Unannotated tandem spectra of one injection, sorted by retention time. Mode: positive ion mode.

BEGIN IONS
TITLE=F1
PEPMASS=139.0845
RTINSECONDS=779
81.042 5
97.079 10
98.068 10
116.959 7
118.957 6
139.088 100
END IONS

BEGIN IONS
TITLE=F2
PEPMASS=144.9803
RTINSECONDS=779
116.967 3
117.976 17
121.964 100
123.957 10
127.973 5
131.962 17
133.960 12
135.986 4
144.980 81
END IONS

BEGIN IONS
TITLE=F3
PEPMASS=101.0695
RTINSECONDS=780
98.006 13
101.070 100
END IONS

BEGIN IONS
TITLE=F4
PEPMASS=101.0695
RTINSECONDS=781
82.059 2
97.005 3
98.006 11
101.069 100
END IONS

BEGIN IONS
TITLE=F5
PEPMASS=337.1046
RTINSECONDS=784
95.084 14
162.902 8
190.902 13
200.895 9
203.875 7
223.253 16
256.909 9
293.014 11
293.879 11
311.880 8
317.256 5
335.223 8
337.102 100
END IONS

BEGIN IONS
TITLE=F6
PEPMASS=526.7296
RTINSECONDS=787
80.946 9
190.900 100
191.902 23
192.898 7
195.065 8
208.913 6
209.907 17
246.078 6
252.973 6
280.149 7
280.879 8
314.978 8
358.808 8
362.730 8
386.785 10
439.719 8
463.219 6
487.713 6
END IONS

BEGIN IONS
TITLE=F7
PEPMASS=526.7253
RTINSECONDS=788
184.893 9
190.900 100
191.898 24
192.897 11
216.989 7
238.113 9
303.864 14
321.802 7
344.813 7
407.942 10
441.164 12
461.698 11
482.726 9
482.999 10
485.678 14
501.076 8
518.354 10
523.979 9
END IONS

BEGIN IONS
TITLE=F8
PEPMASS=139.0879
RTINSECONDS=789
80.947 12
97.069 37
98.070 40
114.089 23
115.964 22
116.969 100
119.950 29
END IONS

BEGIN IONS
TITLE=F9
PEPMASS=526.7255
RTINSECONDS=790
90.977 9
95.048 6
104.022 7
106.035 7
185.888 6
190.901 100
191.904 13
193.901 6
205.081 6
208.907 16
245.060 9
257.075 6
358.970 7
363.253 6
462.001 9
501.326 7
523.263 6
523.605 7
END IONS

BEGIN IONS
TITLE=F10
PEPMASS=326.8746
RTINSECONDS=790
90.975 35
124.088 14
158.962 15
218.091 12
220.861 18
233.897 40
238.881 31
243.888 24
251.911 16
261.891 100
263.887 48
271.092 12
278.914 16
279.906 69
284.912 24
286.898 12
297.115 16
302.923 37
END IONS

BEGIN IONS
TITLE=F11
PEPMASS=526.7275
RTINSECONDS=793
162.906 8
184.888 6
190.900 100
191.895 10
192.901 8
208.900 11
209.918 9
213.013 11
215.061 10
222.902 10
259.074 10
284.812 8
432.722 8
509.410 11
523.477 7
523.557 7
523.597 7
524.840 9
END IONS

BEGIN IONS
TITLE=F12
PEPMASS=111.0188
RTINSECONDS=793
84.059 3
88.003 35
89.001 7
97.008 100
98.007 15
100.013 6
102.018 3
106.013 37
109.018 11
111.018 7
END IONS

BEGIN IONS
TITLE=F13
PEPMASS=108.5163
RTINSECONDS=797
107.966 25
108.056 69
108.080 100
END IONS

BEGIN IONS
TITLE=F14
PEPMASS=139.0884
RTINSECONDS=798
99.066 77
110.076 100
112.080 63
118.968 53
121.061 93
123.053 83
END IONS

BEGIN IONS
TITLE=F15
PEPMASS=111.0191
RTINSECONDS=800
88.003 32
89.003 8
90.004 5
97.008 100
98.008 9
99.998 4
100.015 5
100.106 4
101.012 4
106.013 37
107.011 20
109.014 10
111.020 12
END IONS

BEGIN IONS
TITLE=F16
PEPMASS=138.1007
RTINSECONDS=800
80.945 8
121.059 4
138.100 100
END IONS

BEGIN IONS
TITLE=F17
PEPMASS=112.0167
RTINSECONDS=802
78.998 5
88.003 19
89.004 4
96.884 4
97.009 100
98.006 36
100.012 16
101.008 11
106.014 60
106.974 3
107.009 14
109.018 31
110.015 17
112.016 4
END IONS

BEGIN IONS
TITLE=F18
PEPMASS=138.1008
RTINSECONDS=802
80.948 5
96.893 2
109.074 4
116.971 12
119.070 5
138.101 100
END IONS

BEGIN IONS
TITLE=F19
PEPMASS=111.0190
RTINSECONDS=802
78.999 11
82.061 6
88.004 35
88.998 7
90.125 8
97.009 100
98.007 37
100.012 14
100.959 3
101.005 6
101.119 5
101.950 5
105.991 6
106.014 57
107.008 13
109.020 16
111.020 13
END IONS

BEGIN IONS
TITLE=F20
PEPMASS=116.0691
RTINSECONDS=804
74.939 5
75.056 5
92.949 10
93.944 5
116.069 100
END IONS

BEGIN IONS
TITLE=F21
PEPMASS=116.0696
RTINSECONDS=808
74.935 21
77.940 6
92.951 6
116.069 100
END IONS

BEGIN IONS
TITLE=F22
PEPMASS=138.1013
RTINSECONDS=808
80.947 21
96.059 7
109.077 10
121.079 11
122.083 4
138.100 100
END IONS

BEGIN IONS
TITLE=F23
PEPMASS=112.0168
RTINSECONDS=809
78.997 5
85.079 5
88.004 48
89.001 12
97.009 100
98.006 39
100.013 13
106.014 73
107.011 12
108.012 4
109.020 9
110.014 5
END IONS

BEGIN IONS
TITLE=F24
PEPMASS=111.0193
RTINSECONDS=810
78.998 11
79.998 7
88.004 14
89.001 14
91.012 9
94.004 5
94.047 5
97.008 100
98.006 52
99.004 11
100.015 10
101.012 9
101.977 4
105.993 7
106.014 46
106.990 5
107.012 17
111.021 17
END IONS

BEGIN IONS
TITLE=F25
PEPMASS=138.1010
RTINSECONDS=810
97.075 10
109.079 5
110.059 20
118.958 11
120.052 10
122.083 9
138.101 100
END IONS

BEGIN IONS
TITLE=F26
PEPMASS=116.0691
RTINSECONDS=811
74.934 6
75.098 7
92.949 8
116.071 100
END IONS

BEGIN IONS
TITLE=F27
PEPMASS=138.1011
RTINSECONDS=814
97.074 13
98.071 23
108.092 34
121.074 17
138.102 100
END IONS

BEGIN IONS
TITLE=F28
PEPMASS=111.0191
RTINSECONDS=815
78.999 18
83.053 7
87.902 11
88.003 77
89.001 25
96.993 13
97.009 100
98.004 15
100.012 20
100.935 6
101.010 10
106.013 79
106.137 5
107.012 20
108.100 4
109.021 32
END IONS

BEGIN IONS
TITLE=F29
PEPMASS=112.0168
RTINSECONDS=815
75.889 10
79.997 14
83.067 10
88.004 32
88.874 7
89.002 12
97.008 98
98.007 38
100.012 16
106.013 100
106.097 5
107.011 14
108.005 7
109.017 20
110.014 8
112.013 6
END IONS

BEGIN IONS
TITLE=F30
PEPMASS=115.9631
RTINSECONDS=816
92.946 14
115.965 100
END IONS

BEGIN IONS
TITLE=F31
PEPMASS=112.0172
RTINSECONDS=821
78.998 6
79.994 6
80.111 8
88.003 32
88.024 5
89.002 17
97.009 100
98.891 6
99.003 5
100.011 20
101.010 16
101.067 8
101.951 6
102.008 7
106.014 53
107.013 39
109.016 23
110.017 14
END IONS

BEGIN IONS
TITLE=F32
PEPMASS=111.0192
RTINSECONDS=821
74.936 8
84.081 5
84.114 6
88.002 68
89.002 19
97.008 100
98.006 9
99.946 7
100.012 12
102.958 7
106.013 59
107.011 11
108.144 4
109.017 39
111.018 14
END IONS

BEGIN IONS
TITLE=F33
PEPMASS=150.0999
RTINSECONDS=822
80.946 32
90.972 7
121.064 11
123.089 5
132.080 6
133.032 13
133.079 10
133.928 9
150.103 100
END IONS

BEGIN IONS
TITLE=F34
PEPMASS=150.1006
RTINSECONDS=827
80.947 18
90.976 7
109.075 25
123.049 6
124.077 11
150.100 100
END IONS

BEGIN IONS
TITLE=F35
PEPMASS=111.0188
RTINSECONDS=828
79.991 4
87.003 9
88.005 60
89.001 15
95.023 5
97.009 100
97.131 7
98.002 7
99.007 10
100.010 8
106.014 50
108.012 5
108.887 7
109.019 17
109.150 4
111.017 5
END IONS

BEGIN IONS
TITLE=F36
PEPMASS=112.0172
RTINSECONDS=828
88.004 34
89.000 19
90.943 7
96.038 12
97.009 98
98.007 28
100.097 10
100.939 5
101.010 9
106.014 100
107.013 72
107.989 9
109.016 10
110.013 18
END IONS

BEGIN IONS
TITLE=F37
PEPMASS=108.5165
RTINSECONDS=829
99.507 100
END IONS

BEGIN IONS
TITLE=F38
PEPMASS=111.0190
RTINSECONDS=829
88.004 62
89.002 27
97.008 100
98.007 11
98.881 4
100.014 12
106.015 33
107.011 21
109.017 18
END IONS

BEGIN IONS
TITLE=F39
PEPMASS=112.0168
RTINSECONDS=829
78.997 9
84.043 6
88.003 41
89.004 7
97.009 52
98.006 48
98.980 8
100.012 7
106.015 100
106.115 4
107.011 21
109.002 5
109.016 18
110.011 13
END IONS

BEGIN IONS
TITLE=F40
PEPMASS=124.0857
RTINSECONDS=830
123.055 1
123.091 10
123.962 1
124.040 1
124.086 100
END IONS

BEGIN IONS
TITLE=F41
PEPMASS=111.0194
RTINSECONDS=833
78.999 23
88.004 26
97.008 100
98.003 13
100.010 8
106.014 25
107.011 9
109.021 14
111.019 8
END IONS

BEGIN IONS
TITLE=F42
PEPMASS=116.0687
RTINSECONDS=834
115.086 37
115.962 4
116.070 100
END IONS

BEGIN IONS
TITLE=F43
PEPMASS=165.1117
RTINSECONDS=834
84.041 16
106.068 30
108.046 18
124.086 100
125.083 46
126.058 14
136.085 21
139.961 15
145.952 18
147.038 14
147.090 46
148.080 15
149.067 18
150.066 16
END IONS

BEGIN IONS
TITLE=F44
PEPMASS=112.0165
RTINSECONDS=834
88.002 47
89.001 25
93.112 6
97.009 94
97.105 10
98.005 45
99.004 11
100.010 16
101.947 12
102.955 7
103.868 6
106.014 100
109.019 72
110.015 26
112.018 17
END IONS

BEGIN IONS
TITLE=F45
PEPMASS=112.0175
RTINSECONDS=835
88.004 35
89.001 15
97.008 100
97.126 3
97.913 7
98.007 63
100.013 19
101.011 9
102.956 11
106.014 43
107.011 16
108.000 7
108.991 9
109.015 24
110.015 34
112.021 18
END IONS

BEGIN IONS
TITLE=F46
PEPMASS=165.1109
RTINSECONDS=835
83.062 13
119.974 19
121.966 5
122.083 9
124.086 22
125.073 22
126.059 8
136.087 5
148.086 17
150.073 9
165.109 100
END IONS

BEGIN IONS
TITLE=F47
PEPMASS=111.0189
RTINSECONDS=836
88.003 71
89.004 8
97.009 100
97.047 12
98.006 45
100.016 10
100.944 6
106.015 65
109.019 26
END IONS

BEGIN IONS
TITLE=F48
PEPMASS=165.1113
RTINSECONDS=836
83.059 6
84.041 7
97.042 9
97.070 5
100.076 7
108.005 7
108.045 5
110.090 10
119.974 7
124.086 18
125.067 4
137.965 6
147.093 14
148.091 13
165.113 100
END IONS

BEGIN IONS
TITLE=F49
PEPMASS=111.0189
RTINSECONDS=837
88.003 38
89.002 9
96.980 10
97.009 80
97.121 8
98.007 46
100.012 10
103.010 9
105.138 13
106.013 100
106.055 5
107.012 30
109.018 33
111.017 15
END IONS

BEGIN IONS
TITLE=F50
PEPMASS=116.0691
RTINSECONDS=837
74.935 8
92.947 11
94.945 8
116.069 100
END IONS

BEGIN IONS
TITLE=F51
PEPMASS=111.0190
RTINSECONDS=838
84.946 9
89.003 13
97.010 100
98.009 47
98.980 6
100.012 36
104.949 10
106.014 83
107.011 38
107.120 12
109.018 34
111.015 21
END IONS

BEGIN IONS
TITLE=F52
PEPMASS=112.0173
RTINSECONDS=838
88.004 55
89.002 22
97.009 100
98.007 20
100.009 11
101.004 11
104.047 14
106.015 83
107.012 42
108.007 10
109.017 27
110.016 29
112.016 13
END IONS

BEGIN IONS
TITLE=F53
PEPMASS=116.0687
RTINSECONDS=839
74.938 16
116.068 100
END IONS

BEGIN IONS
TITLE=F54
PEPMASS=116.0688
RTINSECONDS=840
74.937 38
76.076 4
77.939 8
92.947 9
102.944 14
116.068 100
END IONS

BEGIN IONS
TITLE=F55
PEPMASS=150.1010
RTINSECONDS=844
80.947 16
82.945 10
92.044 14
110.065 14
123.053 11
123.088 11
133.074 12
133.956 8
148.086 9
150.098 100
END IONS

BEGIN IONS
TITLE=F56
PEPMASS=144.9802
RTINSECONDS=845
121.964 100
123.963 13
131.961 7
144.980 80
END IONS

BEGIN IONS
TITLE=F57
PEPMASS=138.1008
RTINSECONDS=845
80.927 5
93.068 5
120.054 7
122.072 4
138.101 100
END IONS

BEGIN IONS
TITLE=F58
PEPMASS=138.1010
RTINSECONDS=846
79.053 7
80.947 11
85.081 11
108.070 10
116.972 5
138.099 100
END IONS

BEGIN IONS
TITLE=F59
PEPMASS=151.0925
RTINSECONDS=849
82.068 25
84.055 26
95.058 25
108.057 26
108.898 25
122.094 15
123.967 30
124.070 13
151.090 100
END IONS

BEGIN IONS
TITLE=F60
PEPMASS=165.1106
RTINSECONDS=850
83.058 35
84.077 13
96.918 12
97.075 11
124.087 60
125.070 82
127.017 15
148.083 38
165.110 100
END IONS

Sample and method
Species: Citrus sinensis
Mass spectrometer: maXis 4G
Preparation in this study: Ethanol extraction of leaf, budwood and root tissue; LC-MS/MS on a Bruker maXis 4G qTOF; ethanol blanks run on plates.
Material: Budwood
Extract: ethanol
Strain: Parson Brown scion
Genotype: rootstock Sour Orange
Setting: orchard grove
Disease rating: 2
Data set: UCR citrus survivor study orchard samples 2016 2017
